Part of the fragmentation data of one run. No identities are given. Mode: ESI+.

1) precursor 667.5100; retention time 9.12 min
mass | norm. int.
---: | ---:
283.209 | 13.35
547.326 | 100.00
605.949 | 5.97
609.442 | 51.86
610.716 | 6.89
611.502 | 6.67
635.503 | 5.98
649.626 | 13.42
650.594 | 8.69
658.879 | 8.89

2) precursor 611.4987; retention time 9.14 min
mass | norm. int.
---: | ---:
283.222 | 66.11
284.279 | 100.00
285.271 | 65.14
355.097 | 17.26
356.166 | 21.97
417.372 | 14.76
526.318 | 14.90
553.269 | 25.44
579.486 | 18.37
593.573 | 42.11

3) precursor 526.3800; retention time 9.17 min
mass | norm. int.
---: | ---:
104.107 | 43.58
105.110 | 13.02
184.073 | 100.00
185.077 | 39.28
186.078 | 24.85
508.367 | 13.34
526.378 | 30.27

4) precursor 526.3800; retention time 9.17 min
mass | norm. int.
---: | ---:
184.095 | 21.95
185.101 | 9.21
186.075 | 4.85
506.426 | 3.44
507.413 | 34.25
508.401 | 100.00

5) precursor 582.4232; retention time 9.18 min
mass | norm. int.
---: | ---:
283.257 | 27.91
524.389 | 34.99
565.419 | 100.00

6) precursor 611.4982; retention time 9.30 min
mass | norm. int.
---: | ---:
283.336 | 54.79
284.337 | 64.20
356.146 | 43.28
487.353 | 36.13
553.489 | 68.19
566.514 | 42.12
579.563 | 100.00
583.466 | 41.55
593.641 | 92.44
594.536 | 37.39

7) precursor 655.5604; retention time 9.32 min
mass | norm. int.
---: | ---:
309.372 | 6.53
310.221 | 13.22
311.284 | 12.14
312.258 | 6.96
375.164 | 13.38
524.352 | 67.53
570.305 | 4.24
597.481 | 8.65
637.586 | 17.00
638.491 | 100.00

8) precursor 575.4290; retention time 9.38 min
mass | norm. int.
---: | ---:
295.201 | 10.34
387.469 | 6.51
403.374 | 8.13
461.381 | 3.88
521.460 | 7.50
539.476 | 20.75
557.450 | 100.00

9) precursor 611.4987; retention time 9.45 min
mass | norm. int.
---: | ---:
93.095 | 5.62
151.076 | 36.89
152.079 | 11.30
167.980 | 12.22
309.277 | 9.55
310.283 | 18.76
311.286 | 7.15
312.289 | 8.31
465.234 | 52.15
526.288 | 100.00

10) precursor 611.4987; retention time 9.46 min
mass | norm. int.
---: | ---:
417.309 | 9.69
418.307 | 41.99
526.257 | 100.00
527.277 | 9.28
558.402 | 36.67
568.514 | 20.75
571.232 | 9.16
579.367 | 5.34
593.423 | 8.59
594.470 | 36.87

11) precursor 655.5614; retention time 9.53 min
mass | norm. int.
---: | ---:
128.953 | 39.67
206.825 | 14.47
268.896 | 26.30
308.258 | 14.23
373.165 | 49.95
375.182 | 100.00
533.592 | 15.45
570.366 | 22.64
597.408 | 33.44
637.402 | 18.19

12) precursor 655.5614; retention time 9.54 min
mass | norm. int.
---: | ---:
373.245 | 68.97
375.171 | 81.35
537.371 | 45.26
561.535 | 50.71
571.424 | 54.98
573.240 | 36.34
595.539 | 55.76
597.448 | 96.24
637.613 | 67.79
638.621 | 100.00

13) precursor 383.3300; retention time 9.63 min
mass | norm. int.
---: | ---:
133.135 | 6.86
157.041 | 7.20
213.245 | 6.96
247.221 | 18.32
271.165 | 9.02
285.237 | 10.37
323.197 | 25.47
325.279 | 11.10
365.345 | 100.00
366.262 | 12.27

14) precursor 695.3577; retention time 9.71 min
mass | norm. int.
---: | ---:
309.229 | 31.02
453.318 | 48.55
478.780 | 27.19
557.387 | 30.30
610.264 | 36.12
621.385 | 29.54
627.781 | 67.53
637.294 | 45.02
651.281 | 27.40
677.425 | 100.00

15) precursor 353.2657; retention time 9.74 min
mass | norm. int.
---: | ---:
137.129 | 13.30
230.166 | 14.82
261.297 | 12.00
266.269 | 47.73
279.269 | 31.51
293.240 | 18.56
297.147 | 14.63
307.260 | 17.58
335.310 | 100.00
336.371 | 17.63

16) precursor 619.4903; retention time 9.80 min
mass | norm. int.
---: | ---:
337.237 | 4.49
339.256 | 100.00
340.234 | 8.54
601.552 | 3.40

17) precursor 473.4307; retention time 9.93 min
mass | norm. int.
---: | ---:
163.193 | 15.48
173.140 | 48.39
191.101 | 11.55
198.136 | 11.63
209.147 | 17.92
226.163 | 22.18
228.189 | 24.23
244.084 | 100.00
286.300 | 20.76
417.270 | 6.95

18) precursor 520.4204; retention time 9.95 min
mass | norm. int.
---: | ---:
309.245 | 11.54
433.268 | 6.30
502.614 | 28.56
503.375 | 100.00

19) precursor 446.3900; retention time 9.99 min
mass | norm. int.
---: | ---:
361.011 | 29.42
365.029 | 18.87
386.319 | 67.38
388.267 | 31.96
389.155 | 14.79
411.282 | 21.56
418.420 | 29.03
428.335 | 100.00
429.235 | 91.70
430.120 | 41.72

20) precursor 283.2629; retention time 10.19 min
mass | norm. int.
---: | ---:
127.102 | 9.51
133.053 | 13.99
163.168 | 10.41
177.093 | 26.59
225.167 | 11.69
239.148 | 11.24
248.272 | 45.83
255.279 | 11.11
265.274 | 100.00
266.288 | 55.81

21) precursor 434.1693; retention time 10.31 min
mass | norm. int.
---: | ---:
237.039 | 29.81
374.172 | 3.93
376.004 | 3.55
385.028 | 100.00
405.333 | 4.07
415.323 | 16.37
416.345 | 27.34
417.179 | 19.47

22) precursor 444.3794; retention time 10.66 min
mass | norm. int.
---: | ---:
311.362 | 87.03
359.201 | 51.01
359.993 | 23.88
363.005 | 53.09
384.273 | 54.70
385.160 | 26.16
386.371 | 33.19
387.259 | 28.26
426.325 | 84.85
427.362 | 100.00

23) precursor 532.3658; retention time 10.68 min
mass | norm. int.
---: | ---:
419.444 | 11.94
447.045 | 17.83
448.114 | 15.44
450.905 | 19.19
472.329 | 18.46
473.183 | 12.71
486.736 | 12.72
496.472 | 20.73
514.469 | 100.00
515.390 | 94.63

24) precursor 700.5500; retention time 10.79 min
mass | norm. int.
---: | ---:
133.086 | 15.25
134.089 | 3.73
177.113 | 3.90
184.073 | 3.38
311.295 | 83.94
312.298 | 100.00
313.301 | 63.57
618.388 | 3.72

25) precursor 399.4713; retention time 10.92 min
mass | norm. int.
---: | ---:
199.102 | 5.80
296.282 | 3.97
299.122 | 29.35
311.253 | 100.00
353.332 | 3.71
358.409 | 37.40
376.338 | 4.25
381.269 | 12.46

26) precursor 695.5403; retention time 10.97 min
mass | norm. int.
---: | ---:
219.069 | 73.58
311.336 | 15.95
566.325 | 20.17
571.436 | 14.26
597.493 | 8.26
610.486 | 12.27
636.405 | 9.28
637.398 | 100.00
677.542 | 15.25
678.427 | 16.43

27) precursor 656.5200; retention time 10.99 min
mass | norm. int.
---: | ---:
133.086 | 10.21
134.089 | 3.54
311.295 | 79.39
312.298 | 100.00
313.301 | 76.12

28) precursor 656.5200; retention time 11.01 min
mass | norm. int.
---: | ---:
311.269 | 12.95
312.282 | 16.94
313.281 | 12.78
638.603 | 9.95
639.513 | 100.00

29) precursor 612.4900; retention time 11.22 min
mass | norm. int.
---: | ---:
133.086 | 8.36
311.295 | 76.81
312.298 | 100.00
313.301 | 85.74

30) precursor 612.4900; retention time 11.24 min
mass | norm. int.
---: | ---:
311.291 | 9.58
312.300 | 13.99
313.308 | 11.98
594.569 | 10.01
595.500 | 100.00

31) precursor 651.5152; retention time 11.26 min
mass | norm. int.
---: | ---:
345.240 | 26.51
566.212 | 8.77
567.099 | 14.86
569.185 | 100.00
591.405 | 16.89
592.696 | 10.75
593.330 | 44.54
619.555 | 8.41
633.430 | 15.72
634.355 | 12.97

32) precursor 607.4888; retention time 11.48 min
mass | norm. int.
---: | ---:
495.383 | 19.67
522.003 | 16.58
524.911 | 19.13
537.348 | 19.56
547.146 | 22.04
549.385 | 32.01
551.380 | 22.44
575.443 | 21.98
589.489 | 100.00
590.384 | 16.63

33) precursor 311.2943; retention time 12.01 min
mass | norm. int.
---: | ---:
109.117 | 18.08
135.121 | 19.97
165.187 | 18.16
265.282 | 19.76
268.284 | 68.91
275.267 | 24.79
276.276 | 17.29
279.173 | 60.77
293.150 | 100.00
294.275 | 50.68

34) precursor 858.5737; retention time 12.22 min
mass | norm. int.
---: | ---:
339.297 | 54.65
507.343 | 30.26
773.498 | 78.91
776.499 | 100.00
777.480 | 55.68
798.405 | 63.62
799.665 | 36.63
800.932 | 46.80
840.679 | 42.75
841.736 | 62.84

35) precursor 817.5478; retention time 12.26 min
mass | norm. int.
---: | ---:
219.143 | 10.57
575.417 | 5.27
576.304 | 81.40
632.317 | 100.00
688.429 | 28.12
732.612 | 4.06
735.541 | 3.26
759.452 | 6.40

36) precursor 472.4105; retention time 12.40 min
mass | norm. int.
---: | ---:
188.183 | 28.00
387.003 | 98.20
387.912 | 46.55
390.218 | 27.74
391.040 | 32.04
414.248 | 63.85
415.238 | 28.12
417.277 | 87.61
454.317 | 100.00
455.352 | 89.19

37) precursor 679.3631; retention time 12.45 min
mass | norm. int.
---: | ---:
458.830 | 31.84
547.090 | 22.00
594.206 | 33.66
597.113 | 36.47
612.343 | 18.88
617.159 | 19.35
619.352 | 100.00
621.392 | 73.76
661.438 | 29.25
662.536 | 64.97

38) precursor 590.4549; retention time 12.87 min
mass | norm. int.
---: | ---:
184.123 | 11.09
505.226 | 25.49
506.175 | 8.40
507.993 | 8.72
509.117 | 11.41
532.494 | 17.20
546.100 | 10.20
554.723 | 13.22
572.472 | 71.28
573.534 | 100.00

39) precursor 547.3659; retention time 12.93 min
mass | norm. int.
---: | ---:
393.356 | 12.78
419.167 | 14.43
463.034 | 15.25
465.071 | 15.12
486.803 | 11.83
489.224 | 15.33
515.415 | 14.64
528.497 | 33.91
529.503 | 100.00
530.474 | 25.49

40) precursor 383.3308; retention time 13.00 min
mass | norm. int.
---: | ---:
113.125 | 10.32
127.089 | 14.21
157.202 | 13.54
175.155 | 8.51
239.171 | 22.42
300.979 | 10.58
323.269 | 24.00
325.246 | 14.09
365.395 | 100.00
366.354 | 9.03

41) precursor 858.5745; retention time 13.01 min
mass | norm. int.
---: | ---:
128.954 | 57.28
184.073 | 100.00
251.760 | 17.67
296.719 | 18.47
324.880 | 16.07
520.947 | 22.98
699.285 | 17.21
714.881 | 18.86
738.553 | 44.03
739.556 | 30.41

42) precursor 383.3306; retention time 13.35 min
mass | norm. int.
---: | ---:
157.082 | 17.48
175.109 | 12.84
239.150 | 16.20
253.203 | 18.81
301.161 | 13.83
323.171 | 10.76
325.133 | 12.01
355.412 | 13.21
365.293 | 100.00
366.307 | 10.78

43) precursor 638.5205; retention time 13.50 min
mass | norm. int.
---: | ---:
327.179 | 18.13
339.318 | 35.50
582.298 | 7.97
620.768 | 14.22
621.495 | 100.00

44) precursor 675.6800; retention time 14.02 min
mass | norm. int.
---: | ---:
184.073 | 100.00
185.077 | 25.49
186.078 | 12.90

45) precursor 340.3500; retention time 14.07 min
mass | norm. int.
---: | ---:
305.362 | 48.95
323.367 | 100.00

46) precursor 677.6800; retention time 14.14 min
mass | norm. int.
---: | ---:
128.954 | 5.75
184.073 | 100.00
185.077 | 11.22
186.077 | 7.95
186.910 | 3.04
229.939 | 3.29
313.919 | 3.54
619.395 | 3.41

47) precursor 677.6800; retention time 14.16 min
mass | norm. int.
---: | ---:
184.041 | 100.00
472.345 | 27.33
527.050 | 27.80
593.158 | 45.49
595.515 | 32.01
617.603 | 58.97
618.605 | 34.01
619.510 | 51.63
659.506 | 80.73
661.581 | 99.61

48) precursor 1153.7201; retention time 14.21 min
mass | norm. int.
---: | ---:
791.479 | 33.67
874.018 | 42.70
974.434 | 27.51
1017.947 | 24.66
1027.578 | 27.91
1043.358 | 29.39
1054.957 | 100.00
1069.075 | 74.22
1132.622 | 67.24
1136.367 | 51.66

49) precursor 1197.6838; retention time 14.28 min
mass | norm. int.
---: | ---:
132.987 | 3.83
226.069 | 3.47
336.067 | 100.00
704.542 | 3.50
884.606 | 48.61
1179.670 | 9.63
1197.682 | 11.45

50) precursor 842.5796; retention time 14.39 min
mass | norm. int.
---: | ---:
722.909 | 11.58
755.257 | 11.26
757.544 | 100.00
758.150 | 11.81
760.367 | 25.61
782.620 | 38.44
783.637 | 37.98
784.590 | 12.52
798.130 | 15.71
799.688 | 15.94

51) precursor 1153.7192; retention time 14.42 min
mass | norm. int.
---: | ---:
629.545 | 19.73
778.789 | 30.29
1066.243 | 19.84
1068.617 | 100.00
1069.353 | 42.40
1072.012 | 20.66
1093.780 | 74.15
1109.799 | 35.59
1114.239 | 34.96
1135.795 | 23.76

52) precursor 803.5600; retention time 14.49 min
mass | norm. int.
---: | ---:
203.161 | 6.11
204.110 | 4.57
219.112 | 100.00
220.123 | 77.98
221.107 | 19.65
729.701 | 4.40
730.491 | 10.41
784.721 | 4.43
786.287 | 54.79

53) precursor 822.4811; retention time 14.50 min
mass | norm. int.
---: | ---:
386.103 | 8.00
548.244 | 12.07
604.274 | 57.13
736.950 | 6.46
740.785 | 6.27
762.381 | 8.87
763.484 | 13.59
764.341 | 3.54
766.441 | 100.00
804.532 | 3.99

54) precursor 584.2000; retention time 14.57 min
mass | norm. int.
---: | ---:
237.079 | 100.00
238.080 | 30.54
239.076 | 51.42
311.098 | 4.89
313.095 | 5.32

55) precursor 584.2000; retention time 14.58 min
mass | norm. int.
---: | ---:
237.074 | 22.97
238.108 | 8.72
239.132 | 12.35
371.214 | 3.17
373.199 | 5.39
499.052 | 3.07
534.487 | 10.53
535.174 | 100.00

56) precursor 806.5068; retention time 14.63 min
mass | norm. int.
---: | ---:
146.983 | 0.97
152.007 | 4.63
184.073 | 6.71
219.174 | 3.99
241.156 | 4.13
370.174 | 20.69
538.462 | 2.32
588.341 | 14.43
662.454 | 1.85
806.507 | 100.00

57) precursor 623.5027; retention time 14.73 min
mass | norm. int.
---: | ---:
91.054 | 81.69
93.069 | 53.47
95.085 | 100.00
105.070 | 51.76
109.101 | 63.28
117.070 | 54.79
119.085 | 63.57
131.085 | 77.93
145.101 | 42.50
623.508 | 89.36

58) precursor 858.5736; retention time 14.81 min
mass | norm. int.
---: | ---:
715.782 | 26.53
755.379 | 26.14
773.359 | 51.11
773.997 | 53.60
777.282 | 37.51
798.342 | 94.41
799.579 | 100.00
800.614 | 67.15
840.495 | 59.88
841.232 | 38.20

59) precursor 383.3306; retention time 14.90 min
mass | norm. int.
---: | ---:
157.207 | 7.72
163.180 | 6.97
177.210 | 6.09
239.125 | 6.53
247.135 | 17.32
271.298 | 12.37
287.156 | 7.51
301.195 | 7.93
323.232 | 15.99
365.369 | 100.00

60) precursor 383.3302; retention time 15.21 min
mass | norm. int.
---: | ---:
163.186 | 9.34
213.252 | 7.81
239.144 | 7.20
247.238 | 16.17
253.180 | 9.07
323.254 | 11.74
325.236 | 11.71
327.034 | 54.64
365.306 | 100.00
366.302 | 9.40

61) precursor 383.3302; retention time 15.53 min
mass | norm. int.
---: | ---:
81.113 | 8.01
163.196 | 7.82
171.149 | 8.02
213.153 | 12.62
247.199 | 7.82
253.292 | 10.50
323.212 | 11.54
325.248 | 8.50
365.353 | 100.00
366.276 | 12.94

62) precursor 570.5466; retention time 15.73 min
mass | norm. int.
---: | ---:
135.054 | 9.26
137.176 | 4.48
149.104 | 4.57
207.219 | 5.16
225.229 | 43.38
254.313 | 19.90
271.282 | 5.63
272.292 | 100.00
328.335 | 15.20
496.573 | 13.11

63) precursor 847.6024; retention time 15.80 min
mass | norm. int.
---: | ---:
283.068 | 35.75
748.450 | 21.25
762.674 | 36.81
765.518 | 25.68
787.824 | 39.33
788.768 | 50.33
789.624 | 45.20
804.102 | 23.34
829.479 | 100.00
830.601 | 20.91

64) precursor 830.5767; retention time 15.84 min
mass | norm. int.
---: | ---:
184.102 | 46.76
645.362 | 100.00
685.568 | 33.34
743.577 | 58.46
745.439 | 68.48
748.633 | 51.83
771.559 | 54.29
772.598 | 34.01
812.687 | 67.51
813.757 | 30.33

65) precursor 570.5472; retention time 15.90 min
mass | norm. int.
---: | ---:
135.035 | 9.27
225.176 | 44.96
272.286 | 100.00
273.281 | 6.85
328.360 | 17.86
496.560 | 12.58
514.271 | 60.85
515.379 | 10.96
552.538 | 9.76
553.523 | 11.31

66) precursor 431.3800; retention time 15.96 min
mass | norm. int.
---: | ---:
165.111 | 100.00
166.099 | 67.77
167.090 | 57.13
205.151 | 21.40
206.147 | 19.08
207.117 | 17.15
402.390 | 34.52
403.379 | 29.00
412.400 | 34.86
413.383 | 49.95

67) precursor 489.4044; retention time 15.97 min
mass | norm. int.
---: | ---:
429.354 | 9.17
431.373 | 100.00
447.397 | 20.14
471.557 | 15.86
472.459 | 5.56
480.805 | 4.82

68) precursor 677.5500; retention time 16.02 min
mass | norm. int.
---: | ---:
184.073 | 100.00
185.077 | 28.88
186.078 | 13.13

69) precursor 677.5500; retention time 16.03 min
mass | norm. int.
---: | ---:
184.058 | 100.00
185.049 | 30.88
186.087 | 11.85
659.565 | 12.60

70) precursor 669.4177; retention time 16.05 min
mass | norm. int.
---: | ---:
283.298 | 55.67
308.260 | 38.73
311.341 | 25.54
455.557 | 21.66
497.083 | 30.13
579.566 | 21.70
611.405 | 74.31
651.591 | 100.00
652.711 | 28.65
661.348 | 41.07

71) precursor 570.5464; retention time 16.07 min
mass | norm. int.
---: | ---:
123.048 | 4.26
135.054 | 8.81
137.041 | 5.07
149.051 | 6.44
225.152 | 44.57
254.232 | 22.49
271.223 | 5.01
272.237 | 100.00
328.261 | 15.88
496.493 | 14.18

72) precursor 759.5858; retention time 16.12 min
mass | norm. int.
---: | ---:
184.049 | 100.00
570.583 | 53.17
574.596 | 18.38
697.556 | 27.05
698.546 | 17.37
699.501 | 26.61
700.511 | 59.42
701.540 | 44.26
741.699 | 20.31
742.602 | 19.49

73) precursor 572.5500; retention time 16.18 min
mass | norm. int.
---: | ---:
225.133 | 49.72
226.133 | 37.06
254.200 | 19.32
255.210 | 19.81
272.251 | 96.79
273.234 | 100.00
274.235 | 10.67
328.280 | 13.67
329.275 | 17.27
497.487 | 19.99

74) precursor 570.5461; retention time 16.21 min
mass | norm. int.
---: | ---:
135.133 | 7.21
137.077 | 4.22
149.136 | 7.53
207.233 | 4.48
225.195 | 45.79
254.295 | 20.08
271.299 | 6.44
272.327 | 100.00
328.400 | 21.00
496.692 | 12.65

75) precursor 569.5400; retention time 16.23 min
mass | norm. int.
---: | ---:
123.056 | 4.31
135.063 | 9.20
137.087 | 4.79
149.069 | 5.42
225.129 | 43.02
254.245 | 20.32
271.292 | 5.49
272.260 | 100.00
328.300 | 13.04
496.496 | 11.56

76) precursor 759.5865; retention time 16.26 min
mass | norm. int.
---: | ---:
183.997 | 100.00
504.143 | 23.45
570.517 | 22.92
574.531 | 33.95
616.565 | 26.53
617.405 | 22.73
635.394 | 48.14
697.807 | 46.44
699.724 | 55.14
701.524 | 50.96

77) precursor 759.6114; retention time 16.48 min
mass | norm. int.
---: | ---:
184.154 | 48.83
503.296 | 8.50
576.568 | 32.89
620.783 | 8.36
700.483 | 100.00
701.520 | 37.11
715.800 | 10.53
723.597 | 10.99
741.677 | 22.28
759.609 | 30.88

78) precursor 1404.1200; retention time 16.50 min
mass | norm. int.
---: | ---:
701.571 | 83.25
702.573 | 100.00
703.542 | 29.25
716.586 | 4.09
884.670 | 51.27
885.633 | 78.66
886.622 | 24.39

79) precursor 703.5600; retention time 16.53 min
mass | norm. int.
---: | ---:
184.022 | 100.00
185.055 | 28.91
186.038 | 12.93
684.519 | 3.89
685.536 | 14.78

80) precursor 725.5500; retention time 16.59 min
mass | norm. int.
---: | ---:
146.982 | 22.66
501.487 | 3.52
540.475 | 20.59
541.479 | 100.00
542.481 | 57.52
665.471 | 25.42
666.474 | 17.16

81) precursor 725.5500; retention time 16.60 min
mass | norm. int.
---: | ---:
541.496 | 4.90
542.515 | 3.15
664.705 | 11.15
665.571 | 100.00
666.477 | 64.89

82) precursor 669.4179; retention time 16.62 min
mass | norm. int.
---: | ---:
311.347 | 9.03
462.526 | 6.20
496.409 | 9.64
544.611 | 7.09
548.444 | 6.63
584.672 | 7.36
595.368 | 6.98
611.450 | 100.00
651.518 | 23.53
660.534 | 8.91

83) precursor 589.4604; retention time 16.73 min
mass | norm. int.
---: | ---:
495.358 | 8.07
504.252 | 8.50
507.240 | 9.49
521.879 | 6.59
529.463 | 9.31
530.902 | 16.02
531.517 | 100.00
570.659 | 7.23
571.635 | 34.81
572.621 | 5.90

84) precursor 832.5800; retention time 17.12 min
mass | norm. int.
---: | ---:
184.076 | 100.00
185.091 | 22.35
186.052 | 10.01
355.054 | 3.26
647.656 | 3.28
750.589 | 31.10
773.588 | 5.58

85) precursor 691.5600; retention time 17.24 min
mass | norm. int.
---: | ---:
125.000 | 3.90
184.073 | 100.00
185.077 | 26.56
186.078 | 12.16

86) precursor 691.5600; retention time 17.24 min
mass | norm. int.
---: | ---:
184.096 | 100.00
185.107 | 31.91
186.112 | 11.38
672.522 | 3.13
673.626 | 13.66

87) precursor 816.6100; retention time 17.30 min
mass | norm. int.
---: | ---:
184.103 | 16.63
283.226 | 13.38
546.389 | 10.41
633.478 | 11.41
756.776 | 22.07
757.491 | 100.00
758.527 | 37.40
779.778 | 7.51
798.653 | 10.67
799.541 | 8.04

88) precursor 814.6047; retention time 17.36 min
mass | norm. int.
---: | ---:
146.982 | 40.65
184.073 | 62.79
342.309 | 5.73
452.290 | 5.15
609.485 | 18.42
621.174 | 4.93
629.544 | 8.89
631.469 | 100.00
716.015 | 4.82
755.463 | 11.06

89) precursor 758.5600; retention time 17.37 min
mass | norm. int.
---: | ---:
184.032 | 100.00
185.024 | 28.52
186.029 | 10.17

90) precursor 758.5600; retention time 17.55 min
mass | norm. int.
---: | ---:
183.956 | 100.00
184.989 | 27.27
186.052 | 9.89

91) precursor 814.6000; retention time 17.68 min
mass | norm. int.
---: | ---:
627.530 | 12.49
628.568 | 19.06
629.563 | 100.00
673.550 | 5.60
756.548 | 94.19

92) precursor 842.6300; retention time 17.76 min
mass | norm. int.
---: | ---:
771.552 | 13.06
778.681 | 3.10
783.760 | 18.33
784.651 | 100.00
804.610 | 96.78
805.683 | 33.84

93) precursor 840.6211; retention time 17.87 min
mass | norm. int.
---: | ---:
653.614 | 3.82
655.674 | 14.16
758.631 | 3.05
781.603 | 18.58
782.740 | 100.00
783.630 | 4.09
808.700 | 5.84
822.808 | 9.37
840.611 | 3.71

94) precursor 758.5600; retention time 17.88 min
mass | norm. int.
---: | ---:
183.999 | 100.00
184.990 | 25.90
186.066 | 10.78

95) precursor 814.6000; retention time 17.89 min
mass | norm. int.
---: | ---:
95.085 | 5.77
133.100 | 3.56
184.073 | 100.00
203.179 | 4.79
341.305 | 14.88
342.308 | 17.94
343.312 | 9.30
628.537 | 4.56
629.543 | 28.44
814.603 | 3.71

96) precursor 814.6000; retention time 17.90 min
mass | norm. int.
---: | ---:
184.079 | 3.72
627.554 | 10.86
628.569 | 18.70
629.546 | 100.00
756.553 | 39.11
779.510 | 3.32

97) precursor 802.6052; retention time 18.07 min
mass | norm. int.
---: | ---:
720.425 | 11.68
742.479 | 4.57
743.534 | 24.07
744.545 | 100.00
802.617 | 3.80

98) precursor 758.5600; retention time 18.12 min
mass | norm. int.
---: | ---:
184.031 | 100.00
185.042 | 25.93
186.047 | 10.10

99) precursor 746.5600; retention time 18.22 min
mass | norm. int.
---: | ---:
184.074 | 100.00
185.050 | 25.46
186.052 | 10.19
362.227 | 24.34
385.385 | 9.78
605.596 | 3.21
622.553 | 49.66
687.564 | 3.15
728.564 | 6.08

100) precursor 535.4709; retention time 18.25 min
mass | norm. int.
---: | ---:
121.114 | 7.43
135.144 | 6.41
149.089 | 4.06
195.131 | 4.74
209.201 | 35.18
253.218 | 31.45
265.221 | 10.74
336.405 | 5.34
461.551 | 4.40
535.476 | 100.00

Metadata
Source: Homo sapiens
Acquired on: LTQ Velos ETD
Clinical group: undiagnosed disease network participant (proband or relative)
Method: LC-MS/MS lipidomics positive mode
Material: blood plasma
Dataset: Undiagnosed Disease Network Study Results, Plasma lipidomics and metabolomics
